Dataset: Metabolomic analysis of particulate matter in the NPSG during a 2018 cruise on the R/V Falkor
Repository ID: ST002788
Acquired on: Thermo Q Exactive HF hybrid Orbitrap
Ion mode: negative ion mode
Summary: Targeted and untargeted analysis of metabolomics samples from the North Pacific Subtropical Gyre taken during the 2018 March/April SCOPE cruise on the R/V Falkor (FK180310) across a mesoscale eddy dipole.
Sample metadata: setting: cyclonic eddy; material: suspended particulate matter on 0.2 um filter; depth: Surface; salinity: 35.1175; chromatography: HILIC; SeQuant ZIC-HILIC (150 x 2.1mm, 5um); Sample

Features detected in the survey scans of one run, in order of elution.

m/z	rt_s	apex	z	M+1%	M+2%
217.048	521	3.7e5	-	-	-
246.057	521	1.4e5	-	-	-
146.035	524	6.1e4	-	-	-
150.886	525	7.0e5	-	-	-
268.801	525	4.7e5	-	-	-
270.798	525	3.7e5	-	-	-
136.862	525	3.6e5	-	-	-
266.804	525	2.7e5	-	-	-
154.880	525	2.3e5	-	-	-
66.009	525	2.2e5	-	-	-
126.903	525	1.7e5	-	-	-
108.901	525	1.5e5	-	-	-
110.898	525	1.1e5	-	-	-
125.899	525	8.1e4	-	-	-
138.859	525	7.0e4	-	-	-
200.931	525	6.8e4	-	-	-
248.054	525	6.0e4	-	-	-
143.070	528	1.3e5	-	-	-
177.040	528	5.9e4	-	-	-
259.082	528	5.7e4	-	-	-
61.027	532	7.5e4	-	-	-
196.064	532	5.8e4	-	-	-
92.024	534	1.6e5	-	-	-
118.040	534	1.3e5	-	-	-
122.035	534	1.2e5	-	-	-
113.923	534	8.4e4	-	-	-
61.017	535	6.9e4	-	-	-
263.114	536	1.7e5	-	-	-
73.028	540	7.4e4	-	-	-
131.035	544	1.1e5	-	-	-
125.899	546	8.1e4	-	-	-
61.001	550	9.5e4	-	-	-
154.017	551	8.1e4	-	-	-
125.899	551	7.1e4	-	-	-
595.498	551	6.6e4	-	-	-
123.901	553	1.8e5	-	-	-
286.107	553	6.2e4	-	-	-
329.483	556	2.5e5	-	-	-
840.004	556	1.9e5	-	-	-
464.987	556	1.4e5	-	-	-
499.657	556	1.4e5	-	-	-
498.991	556	1.3e5	1	17	56
623.996	556	1.1e5	-	-	-
299.986	556	8.7e4	-	-	-
622.000	556	7.9e4	-	-	-
382.486	556	7.8e4	-	-	-
784.005	556	7.8e4	3	73	-
835.011	556	7.0e4	-	-	-
110.916	556	6.6e4	-	-	-
802.671	556	6.6e4	-	-	-
697.997	556	6.5e4	-	-	-
841.335	556	6.4e4	-	-	-
842.000	556	5.7e4	-	-	-
246.982	557	1.2e5	-	-	-
383.485	557	7.0e4	-	-	-
551.994	557	6.2e4	-	-	-
197.973	558	5.3e5	-	-	-
144.969	558	4.4e5	-	-	-
106.922	558	1.9e5	-	-	-
694.002	558	1.7e5	1	22	91
355.985	558	1.6e5	-	-	-
250.976	558	1.2e5	-	-	-
357.982	558	1.1e5	-	-	-
692.670	558	9.5e4	-	-	-
232.925	558	9.1e4	-	-	-
625.993	558	7.2e4	-	-	-
286.912	558	6.7e4	-	-	-
410.985	558	6.7e4	-	-	-
598.494	558	6.4e4	-	-	-
411.984	558	6.2e4	-	-	-
381.488	558	5.8e4	-	-	-
125.945	559	2.9e5	-	-	-
838.007	559	2.9e5	1	41	-
123.948	559	2.8e5	-	-	-
148.863	559	2.7e5	-	-	-
330.482	559	2.1e5	-	-	-
328.485	559	2.1e5	-	-	-
837.341	559	2.1e5	1	22	72
301.983	559	2.0e5	-	-	-
836.010	559	2.0e5	1	72	-
356.983	559	1.9e5	-	-	-
836.675	559	1.9e5	-	-	-
462.990	559	1.9e5	-	-	-
108.919	559	1.9e5	-	-	-
695.333	559	1.8e5	-	-	-
694.668	559	1.8e5	1	32	68
303.980	559	1.6e5	-	-	-
693.336	559	1.6e5	1	23	-
354.986	559	1.5e5	-	-	-
327.486	559	1.3e5	-	-	-
91.966	559	1.3e5	-	-	-
199.970	559	1.2e5	-	-	-
515.993	559	1.2e5	-	-	-
463.988	559	1.1e5	-	-	-
407.989	559	9.6e4	-	-	-
497.660	559	9.5e4	1	22	-
783.007	559	8.7e4	-	-	-
127.942	559	8.6e4	-	-	-
500.323	559	8.4e4	-	-	-
596.497	559	8.2e4	-	-	-
